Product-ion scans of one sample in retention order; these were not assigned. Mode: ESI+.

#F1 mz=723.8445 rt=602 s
- dominant (over 70%): 117.086, 233.172
- major (30 to 70%): 99.075, 133.083, 157.119, 175.130, 291.213
- minor (10 to 30%): 115.071, 144.074, 157.094, 166.085, 177.108, 197.110, 309.225, 337.102, 349.257, 371.223, 377.209, 388.245, 479.288, 679.455, 709.455

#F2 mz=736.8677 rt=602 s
- dominant (over 70%): 572.520
- major (30 to 70%): 117.085, 175.129, 233.169, 554.513, 573.525
- minor (10 to 30%): 99.076, 115.069, 133.082, 157.120, 159.133, 555.513
- trace (up to 10%): 81.067, 291.212, 337.099, 349.256, 371.222, 388.239, 495.285, 536.499, 574.541, 662.946

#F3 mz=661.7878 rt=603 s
- dominant (over 70%): 117.088, 175.131, 233.170
- major (30 to 70%): 115.071, 157.117, 297.187, 377.213, 389.245, 435.252, 447.291, 493.292, 563.378, 621.424
- minor (10 to 30%): 99.075, 133.081, 215.141, 319.175, 337.104, 505.331, 549.356, 551.342, 609.384

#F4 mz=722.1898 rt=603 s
- dominant (over 70%): 117.087, 233.172
- major (30 to 70%): 133.081, 157.119, 175.129
- minor (10 to 30%): 89.058, 99.077, 115.071, 161.113, 176.132, 186.122, 191.122, 205.139, 235.154, 253.165, 292.219, 337.098, 349.258, 389.252, 428.303, 447.288, 683.414

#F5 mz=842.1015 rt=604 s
- dominant (over 70%): 175.129, 186.122, 233.172, 842.104
- major (30 to 70%): 117.087, 157.119, 215.142, 291.218
- minor (10 to 30%): 115.072, 244.161, 273.185, 302.206, 360.247, 407.297, 447.291, 465.340, 505.338, 563.374, 621.419, 679.454, 839.620, 840.117

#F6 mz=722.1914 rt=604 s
- dominant (over 70%): 117.088, 175.130
- major (30 to 70%): 115.070, 157.118, 233.170
- minor (10 to 30%): 99.075, 133.081, 159.132, 177.108, 197.115, 252.161, 291.213, 327.203, 337.103, 371.234, 385.235, 389.244, 429.255, 435.249, 446.807, 678.470, 711.442

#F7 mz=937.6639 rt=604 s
- dominant (over 70%): 233.173, 937.663
- major (30 to 70%): 117.086, 157.116, 175.129, 291.214, 349.257, 935.180, 935.681
- minor (10 to 30%): 99.075, 115.068, 191.127, 267.183, 273.190, 331.730, 365.249, 382.261, 433.272, 690.494, 806.579, 811.548, 934.677

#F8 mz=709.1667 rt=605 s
- dominant (over 70%): 365.134
- minor (10 to 30%): 117.087, 233.170, 366.138
- trace (up to 10%): 133.085, 157.118, 175.129, 291.212

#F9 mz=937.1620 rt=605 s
- dominant (over 70%): 937.162
- major (30 to 70%): 175.131, 291.210, 934.682, 935.192
- minor (10 to 30%): 117.086, 157.119, 159.137, 161.115, 173.113, 191.128, 197.112, 233.171, 267.178, 273.189, 292.220, 360.746, 407.293, 563.375, 579.367, 674.508, 806.584

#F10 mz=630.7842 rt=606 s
- dominant (over 70%): 117.086
- major (30 to 70%): 175.130, 233.170, 389.250, 505.331
- minor (10 to 30%): 115.071, 133.084, 157.120, 177.112, 186.122, 215.159, 291.216, 347.202, 405.247, 433.271, 447.288, 463.289, 487.324, 563.376, 579.373, 593.386, 621.420

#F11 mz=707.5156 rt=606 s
- dominant (over 70%): 365.133
- minor (10 to 30%): 233.171, 366.135
- trace (up to 10%): 115.071, 117.086, 133.082, 157.118, 175.131, 291.211

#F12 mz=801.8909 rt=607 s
- dominant (over 70%): 175.130, 233.173
- major (30 to 70%): 99.074, 117.087, 157.118, 159.133, 177.111
- minor (10 to 30%): 115.072, 133.083, 158.122, 173.113, 195.146, 245.150, 283.167, 291.211, 327.203, 613.908, 623.404, 753.510, 799.907, 800.232, 801.883

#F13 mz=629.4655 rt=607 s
- dominant (over 70%): 117.086, 175.128, 233.169, 447.290
- major (30 to 70%): 133.080, 157.120, 337.101, 505.329
- minor (10 to 30%): 115.070, 176.133, 291.217, 349.251, 400.284, 405.243, 463.280, 477.300, 521.337, 563.366, 564.365, 579.370, 621.414, 622.420

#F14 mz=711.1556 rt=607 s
- dominant (over 70%): 365.134, 366.137
- major (30 to 70%): 117.086, 175.130, 233.172
- minor (10 to 30%): 115.070, 157.119, 177.109, 179.115, 215.158, 234.175, 291.211, 349.179, 349.256, 367.136, 367.229, 407.221, 447.283, 491.315, 551.337
- trace (up to 10%): 327.199, 623.389

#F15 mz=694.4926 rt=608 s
- dominant (over 70%): 157.118, 175.129, 233.170
- major (30 to 70%): 99.075, 115.073, 117.087, 133.083
- minor (10 to 30%): 89.056, 158.125, 186.120, 195.120, 215.160, 389.251, 405.248, 433.281, 446.284, 463.295, 505.324, 563.369, 565.358, 595.370, 623.394

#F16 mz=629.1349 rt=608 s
- dominant (over 70%): 117.087, 175.130
- major (30 to 70%): 157.119, 233.170, 447.293, 521.332
- minor (10 to 30%): 99.075, 108.080, 115.070, 133.083, 176.136, 191.129, 209.143, 215.162, 234.173, 291.215, 331.210, 337.103, 389.247, 405.247, 463.288, 563.387

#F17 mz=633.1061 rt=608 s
- dominant (over 70%): 175.130, 233.172
- major (30 to 70%): 115.072, 157.119, 365.132, 389.249, 405.243, 447.294, 505.336, 521.330, 549.349, 563.376, 579.366, 621.420
- minor (10 to 30%): 108.084, 179.113, 291.217, 337.103, 347.203, 448.287, 463.296, 561.352

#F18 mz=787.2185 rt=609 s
- dominant (over 70%): 117.087, 175.129
- major (30 to 70%): 115.072, 157.121, 177.108, 233.174, 291.216, 445.231
- minor (10 to 30%): 99.076, 133.079, 147.097, 172.105, 184.072, 191.126, 215.161, 235.152, 262.191, 349.255, 365.145, 581.357, 695.456, 780.517

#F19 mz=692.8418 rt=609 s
- dominant (over 70%): 117.087, 175.131, 233.172
- major (30 to 70%): 115.072, 157.120, 177.109, 291.217, 623.401
- minor (10 to 30%): 215.159, 234.178, 308.247, 323.213, 361.222, 389.249, 405.242, 407.286, 447.289, 505.333, 593.384, 621.421, 637.400, 679.458

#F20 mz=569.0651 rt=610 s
- dominant (over 70%): 117.088, 505.338, 563.380
- major (30 to 70%): 175.130, 291.217, 389.249, 447.295
- minor (10 to 30%): 133.082, 158.957, 197.112, 233.172, 309.228, 337.104, 365.140, 380.241, 387.238, 409.255, 438.294, 445.275, 448.297, 467.314, 506.340

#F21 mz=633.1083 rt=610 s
- dominant (over 70%): 117.087, 233.172, 447.289, 505.334
- major (30 to 70%): 115.072, 157.118, 175.130, 197.109, 215.149, 313.191, 337.102, 389.253, 463.289, 521.333, 579.377
- minor (10 to 30%): 292.205, 302.208, 347.202, 390.253, 417.264, 506.345, 621.411

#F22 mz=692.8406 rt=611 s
- dominant (over 70%): 175.129, 233.171
- major (30 to 70%): 115.070, 117.087, 157.119, 291.214
- minor (10 to 30%): 87.040, 133.084, 177.107, 186.119, 201.123, 215.141, 234.182, 283.172, 305.149, 389.254, 421.241, 447.290, 479.279, 593.386, 621.425, 653.401

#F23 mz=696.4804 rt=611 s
- dominant (over 70%): 117.086, 175.129, 233.173
- major (30 to 70%): 157.117
- minor (10 to 30%): 97.063, 99.076, 115.070, 215.162, 255.153, 283.174, 291.208, 337.101, 349.253, 363.199, 375.233, 389.248, 429.284, 447.293, 565.363, 595.373, 623.391, 679.463

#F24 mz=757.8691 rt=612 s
- dominant (over 70%): 117.087, 175.129, 233.175, 337.103, 445.230
- major (30 to 70%): 115.073, 133.083, 157.119, 338.111
- minor (10 to 30%): 99.075, 118.089, 147.097, 166.125, 205.145, 273.169, 291.220, 405.238, 544.379, 551.334, 679.455, 737.511, 755.503

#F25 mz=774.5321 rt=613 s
- dominant (over 70%): 117.086, 175.128
- major (30 to 70%): 133.085, 157.120, 159.135, 215.160, 233.172
- minor (10 to 30%): 99.075, 101.093, 115.071, 176.136, 177.114, 191.125, 235.150, 255.154, 288.186, 291.215, 407.305, 424.267, 593.384, 753.466, 772.539

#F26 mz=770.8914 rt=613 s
- dominant (over 70%): 175.131, 233.171
- major (30 to 70%): 115.071, 117.087, 157.117
- minor (10 to 30%): 87.039, 99.077, 147.099, 159.137, 176.133, 177.107, 215.159, 217.118, 221.136, 291.213, 337.103, 349.257, 367.230, 449.271, 507.318, 563.375, 678.450

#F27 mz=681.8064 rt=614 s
- dominant (over 70%): 365.134
- major (30 to 70%): 337.103, 366.137
- minor (10 to 30%): 338.105
- trace (up to 10%): 367.142

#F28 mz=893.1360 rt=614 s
- dominant (over 70%): 117.087, 175.130, 233.171, 893.133
- major (30 to 70%): 99.076, 115.071, 157.118, 159.133, 237.158, 349.258, 389.256, 890.667
- minor (10 to 30%): 244.159, 291.217, 328.738, 331.218, 350.755, 407.297, 447.290, 549.363, 621.421, 891.165

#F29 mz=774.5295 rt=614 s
- dominant (over 70%): 117.087, 175.130
- major (30 to 70%): 115.073, 133.081, 157.120, 233.174, 291.214
- minor (10 to 30%): 99.075, 147.098, 159.135, 191.124, 206.136, 226.944, 245.159, 273.190, 349.262, 389.253, 405.247, 407.298, 411.240, 739.480, 767.499

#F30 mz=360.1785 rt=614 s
- dominant (over 70%): 105.030
- major (30 to 70%): 163.071
- minor (10 to 30%): 106.031
- trace (up to 10%): 105.053

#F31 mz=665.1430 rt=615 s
- dominant (over 70%): 175.130, 233.172
- major (30 to 70%): 117.087, 133.083, 157.120, 651.433
- minor (10 to 30%): 89.056, 99.075, 115.073, 137.104, 177.110, 209.136, 226.942, 337.103, 389.249, 419.257, 447.296, 453.287, 477.303, 507.310, 593.383, 621.411

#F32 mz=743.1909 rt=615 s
- dominant (over 70%): 175.129
- major (30 to 70%): 117.088, 157.120, 233.174, 740.560
- minor (10 to 30%): 99.076, 115.069, 133.081, 158.963, 177.111, 180.098, 291.213, 325.220, 337.104, 383.246, 407.303, 435.254, 463.279, 483.304, 497.305, 679.458, 741.562

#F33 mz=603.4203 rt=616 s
- dominant (over 70%): 117.087, 175.132, 215.142, 433.278
- major (30 to 70%): 115.069, 157.120, 244.159, 291.214, 337.102, 365.136, 389.250, 431.264, 447.291, 491.316, 505.330, 563.385
- minor (10 to 30%): 118.091, 233.174, 318.203, 331.205, 373.241, 564.385

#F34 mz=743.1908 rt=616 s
- dominant (over 70%): 175.129
- major (30 to 70%): 115.071, 117.086, 233.173, 740.566, 741.564
- minor (10 to 30%): 89.055, 118.090, 133.080, 147.099, 157.119, 158.091, 177.111, 215.160, 291.217, 293.200, 297.187, 337.105, 477.304, 487.341, 623.390, 681.442

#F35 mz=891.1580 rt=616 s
- dominant (over 70%): 175.128
- major (30 to 70%): 99.077, 117.088, 157.119, 215.142, 233.172, 244.165, 291.214, 505.334, 891.160
- minor (10 to 30%): 159.134, 179.113, 237.161, 302.210, 328.743, 331.244, 491.317, 563.366, 602.437, 665.454, 723.488, 839.568

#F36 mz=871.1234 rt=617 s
- dominant (over 70%): 871.121
- major (30 to 70%): 99.076, 117.088, 175.131, 186.121, 233.173, 244.168, 273.185, 563.369, 869.149
- minor (10 to 30%): 157.119, 159.135, 270.705, 407.295, 420.874, 505.333, 621.425, 674.513, 679.459, 853.586, 861.136, 868.645

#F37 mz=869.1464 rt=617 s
- dominant (over 70%): 117.087, 157.120, 175.130, 233.174
- major (30 to 70%): 99.076, 115.070, 159.135, 186.122, 215.144, 244.162, 273.183, 291.216, 302.203, 386.786, 447.292, 523.382, 621.419, 674.511, 737.508, 869.150
- minor (10 to 30%): 389.245, 795.545

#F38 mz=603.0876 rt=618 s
- dominant (over 70%): 117.086, 175.129, 365.138, 389.250, 447.297, 505.334, 563.367
- major (30 to 70%): 115.072, 157.116, 215.159, 291.217, 299.186, 317.194, 331.208, 337.101, 433.280, 438.283, 491.325, 549.362
- minor (10 to 30%): 445.279, 460.295, 496.829

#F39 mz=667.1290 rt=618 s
- dominant (over 70%): 117.088, 175.128
- major (30 to 70%): 115.071, 157.116, 233.171, 291.216, 447.294, 505.335, 623.403
- minor (10 to 30%): 133.081, 177.111, 195.124, 226.948, 331.222, 337.108, 347.200, 389.252, 391.228, 439.274, 449.270, 565.348, 637.415

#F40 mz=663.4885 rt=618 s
- dominant (over 70%): 117.088, 175.129, 233.171
- major (30 to 70%): 115.071, 157.117, 291.215, 389.247, 505.331, 565.348, 621.419
- minor (10 to 30%): 133.081, 177.112, 197.111, 337.105, 347.201, 391.232, 447.285, 507.315, 521.331, 549.358, 563.368, 651.428

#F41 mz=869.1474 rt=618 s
- dominant (over 70%): 233.172
- major (30 to 70%): 99.079, 117.086, 157.120, 175.131, 186.122, 244.162, 251.184, 291.213, 299.724, 563.373
- minor (10 to 30%): 159.135, 215.139, 215.156, 235.157, 367.271, 389.254, 407.293, 505.336, 621.411, 737.503, 869.138

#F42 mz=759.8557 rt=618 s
- dominant (over 70%): 117.087, 175.130, 233.172
- major (30 to 70%): 115.073, 157.121, 291.219, 349.257, 445.237
- minor (10 to 30%): 99.076, 133.084, 147.100, 176.133, 187.109, 206.139, 221.138, 239.147, 389.249, 665.450, 695.456, 709.469, 753.492, 757.874

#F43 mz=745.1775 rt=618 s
- dominant (over 70%): 157.119, 175.130
- major (30 to 70%): 115.070, 117.088, 133.084, 177.112, 233.173
- minor (10 to 30%): 87.040, 147.096, 158.123, 215.165, 216.129, 239.148, 273.184, 292.217, 363.202, 389.236, 419.252, 447.291, 454.282, 565.358, 745.176

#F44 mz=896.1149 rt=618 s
- dominant (over 70%): 893.132, 893.638, 896.113
- major (30 to 70%): 99.077, 117.086, 157.118, 206.135, 215.141, 233.171, 894.139
- minor (10 to 30%): 115.073, 175.127, 186.120, 215.162, 237.154, 302.708, 360.246, 389.252, 505.327, 607.420, 621.407, 622.421

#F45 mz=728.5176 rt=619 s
- dominant (over 70%): 117.086, 175.130, 233.172
- major (30 to 70%): 157.118, 291.217, 337.099
- minor (10 to 30%): 89.057, 97.060, 99.075, 115.071, 133.084, 159.136, 172.103, 191.127, 197.112, 205.143, 245.158, 338.103, 433.271, 565.363, 695.442, 711.457

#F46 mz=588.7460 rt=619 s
- dominant (over 70%): 175.127, 389.250, 505.330
- major (30 to 70%): 117.087, 176.136, 226.948, 233.169, 273.183, 313.201, 337.099, 447.294, 448.294, 563.373
- minor (10 to 30%): 118.094, 133.082, 157.118, 177.116, 338.104, 390.250, 445.276, 561.363, 562.354

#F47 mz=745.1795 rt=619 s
- dominant (over 70%): 117.087, 175.131, 233.171
- major (30 to 70%): 133.083, 157.120
- minor (10 to 30%): 87.040, 101.092, 115.073, 177.112, 206.135, 215.166, 226.950, 235.158, 282.188, 291.216, 349.257, 361.233, 469.298, 505.323, 563.369, 697.464, 743.195

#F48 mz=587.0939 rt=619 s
- dominant (over 70%): 447.290
- major (30 to 70%): 117.087, 233.171, 331.204, 389.247, 505.328, 563.389
- minor (10 to 30%): 157.119, 175.120, 177.113, 186.126, 215.160, 231.160, 273.180, 337.109, 371.244, 380.251, 390.247, 409.271, 448.297, 506.340, 525.342

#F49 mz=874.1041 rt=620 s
- dominant (over 70%): 871.126, 871.625, 874.104
- major (30 to 70%): 117.087, 157.120, 186.120, 215.143, 233.174, 244.162, 273.184, 447.297, 563.373, 679.460, 872.135
- minor (10 to 30%): 175.130, 291.216, 302.207, 389.257, 505.335, 621.418, 737.497, 795.541

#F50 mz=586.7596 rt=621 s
- dominant (over 70%): 117.086, 175.129, 447.291
- major (30 to 70%): 157.119, 233.171, 234.178, 244.166, 331.205, 389.249, 503.318, 505.335, 563.377, 564.388
- minor (10 to 30%): 186.121, 313.196, 337.101, 367.265, 387.227, 390.259, 445.270, 448.297, 584.445

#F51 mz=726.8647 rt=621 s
- dominant (over 70%): 117.088, 175.129, 233.170
- major (30 to 70%): 87.040, 115.071, 133.078, 157.120, 176.135, 234.180, 337.103, 709.461
- minor (10 to 30%): 99.077, 101.090, 158.125, 197.114, 215.123, 226.952, 291.215, 463.283, 621.401, 623.400, 718.525

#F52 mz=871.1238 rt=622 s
- dominant (over 70%): 117.087, 175.130, 233.172, 871.125
- major (30 to 70%): 115.071, 157.119, 186.121, 215.143, 244.163, 273.185, 291.215, 389.252, 447.292, 505.333, 563.377, 621.417, 679.462, 737.505, 868.648, 869.147
- minor (10 to 30%): 99.077, 349.259

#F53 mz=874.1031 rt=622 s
- dominant (over 70%): 871.624, 874.105
- major (30 to 70%): 117.087, 244.165, 505.330, 563.376, 679.460, 871.125
- minor (10 to 30%): 157.119, 175.130, 186.122, 215.144, 233.173, 273.183, 291.212, 302.708, 331.231, 389.254, 447.295, 621.417, 737.497, 872.129

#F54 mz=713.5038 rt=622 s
- dominant (over 70%): 117.087, 175.130, 233.173
- minor (10 to 30%): 89.055, 99.077, 133.083, 157.118, 177.108, 191.123, 195.121, 215.166, 234.172, 259.167, 291.218, 304.172, 369.244, 403.186, 410.251, 521.319, 523.855, 579.361, 695.448

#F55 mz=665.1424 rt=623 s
- dominant (over 70%): 117.087, 175.130, 233.172
- major (30 to 70%): 99.076, 115.070, 177.112, 389.248, 391.228, 447.290, 449.273, 505.337, 621.413
- minor (10 to 30%): 133.081, 157.103, 195.120, 291.218, 292.218, 313.198, 448.293, 563.379, 564.371, 565.353

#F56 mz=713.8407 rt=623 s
- dominant (over 70%): 117.087, 157.119, 175.130, 233.171
- minor (10 to 30%): 89.055, 101.090, 115.071, 177.108, 191.126, 215.163, 216.131, 273.197, 291.214, 317.224, 337.105, 391.227, 427.284, 439.772, 463.282, 623.399, 646.493, 695.452

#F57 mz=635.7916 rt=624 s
- dominant (over 70%): 117.088, 175.129
- major (30 to 70%): 157.117, 186.118, 233.170, 447.293
- minor (10 to 30%): 176.130, 185.115, 215.148, 226.946, 291.212, 313.200, 365.134, 366.726, 389.247, 419.263, 477.297, 505.343, 561.358, 583.325, 621.411, 622.409

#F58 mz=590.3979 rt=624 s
- dominant (over 70%): 590.400
- major (30 to 70%): 389.247, 447.291, 587.545
- minor (10 to 30%): 115.069, 117.088, 175.130, 291.212, 331.210, 337.102, 371.241, 380.249, 448.294, 505.332, 506.335, 563.379, 588.555
- trace (up to 10%): 215.142, 233.176, 322.196, 371.743, 438.779

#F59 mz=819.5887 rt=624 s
- dominant (over 70%): 175.131
- major (30 to 70%): 115.070, 117.087, 157.119, 233.174, 291.215
- minor (10 to 30%): 99.075, 133.084, 159.101, 176.136, 177.112, 215.158, 297.188, 337.106, 349.252, 371.225, 407.295, 439.286, 491.365, 720.501, 726.486, 817.706

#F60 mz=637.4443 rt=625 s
- dominant (over 70%): 175.130
- major (30 to 70%): 117.087, 186.125, 233.171, 291.218, 389.253, 419.257, 447.304, 477.307, 505.331
- minor (10 to 30%): 157.119, 226.949, 361.221, 365.137, 390.249, 511.336, 535.346, 563.378, 564.384, 593.380, 621.422, 635.406

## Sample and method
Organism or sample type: Mus musculus
Instrument: maXis
Strain: C57BL/6NHsd
Material: feces
Study: Letrozole Treated Mice Fecal Metabolome
